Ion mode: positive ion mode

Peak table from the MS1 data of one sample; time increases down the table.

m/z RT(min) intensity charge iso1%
256.890 18.62 9.8e0 - -
303.891 18.62 8.8e0 - -
236.941 18.62 7.1e0 - -
135.946 18.64 3.5e1 - -
117.937 18.65 4.5e1 - -
146.941 18.65 2.8e1 - -
130.971 18.65 4.5e1 - -
128.950 18.66 4.1e1 - -
186.957 18.67 3.2e1 - -
102.094 18.67 1.5e1 - -
363.794 18.67 1.2e1 - -
159.973 18.68 2.4e1 - -
135.950 18.69 3.3e1 - -
246.864 18.70 3.2e1 - -
258.890 18.70 3.2e1 - -
116.953 18.70 1.0e1 - -
246.866 18.71 2.7e1 - -
115.975 18.71 1.0e1 - -
263.867 18.74 2.3e1 - -
258.883 18.76 2.8e1 - -
408.798 18.76 1.6e1 - -
195.910 18.76 7.8e0 - -
117.940 18.76 4.4e1 - -
107.955 18.77 2.1e1 - -
287.891 18.77 8.1e0 - -
130.971 18.78 4.4e1 - -
262.864 18.80 1.4e1 - -
241.888 18.80 1.4e1 - -
146.940 18.81 2.0e1 - -
408.789 18.82 1.9e1 - -
116.951 18.82 8.1e0 - -
186.958 18.83 2.9e1 - -
111.970 18.83 1.2e1 - -
195.919 18.83 1.0e1 - -
154.967 18.83 8.1e0 - -
145.933 18.84 4.8e1 - -
112.958 18.86 8.3e0 - -
235.867 18.87 1.5e1 - -
128.955 18.88 3.7e1 - -
155.002 18.88 1.4e1 - -
111.969 18.91 7.1e0 - -
143.961 18.92 3.9e1 - -
114.969 18.92 1.4e1 - -
193.926 18.92 9.1e0 - -
112.963 18.92 8.1e0 - -
142.964 18.93 3.3e1 - -
102.094 18.94 1.6e1 - -
144.954 18.94 1.1e1 - -
453.799 18.96 1.0e1 - -
155.005 18.97 1.1e1 - -
186.957 18.98 2.0e1 - -
115.939 18.99 9.1e0 - -
241.884 19.00 7.1e0 - -
145.932 19.01 4.5e1 - -
114.961 19.01 1.2e1 - -
100.930 19.02 1.8e1 - -
163.941 19.04 1.8e1 - -
186.961 19.05 2.6e1 - -
185.986 19.06 7.1e0 - -
135.948 19.07 5.5e1 - -
139.964 19.09 1.7e1 - -
246.863 19.10 1.2e1 - -
145.935 19.12 4.4e1 - -
117.938 19.13 5.6e1 - -
195.915 19.14 1.0e1 - -
186.958 19.15 1.9e1 - -
146.942 19.16 2.9e1 - -
130.970 19.19 2.8e1 - -
100.932 19.19 2.2e1 - -
101.969 19.19 7.1e0 - -
139.964 19.20 1.5e1 - -
102.091 19.21 1.2e1 - -
137.965 19.21 1.0e1 - -
186.961 19.25 2.1e1 - -
303.889 19.25 8.5e0 - -
258.887 19.26 2.1e1 - -
246.863 19.26 1.2e1 - -
142.963 19.27 1.9e1 - -
145.934 19.28 4.7e1 - -
111.972 19.29 7.5e0 - -
107.952 19.31 2.2e1 - -
139.967 19.31 2.2e1 - -
163.945 19.32 1.8e1 - -
128.953 19.33 3.8e1 - -
100.937 19.33 1.9e1 - -
159.967 19.34 1.6e1 - -
263.866 19.34 1.3e1 - -
145.929 19.35 4.6e1 - -
139.027 19.35 1.0e1 - -
102.090 19.36 1.3e1 - -
408.783 19.36 8.1e0 - -
258.891 19.38 1.4e1 - -
303.888 19.39 8.1e0 - -
115.961 19.40 7.1e0 - -
145.933 19.41 3.8e1 - -
146.942 19.42 2.0e1 - -
102.094 19.42 1.1e1 - -
144.952 19.43 8.6e0 - -
182.964 19.45 7.9e0 - -
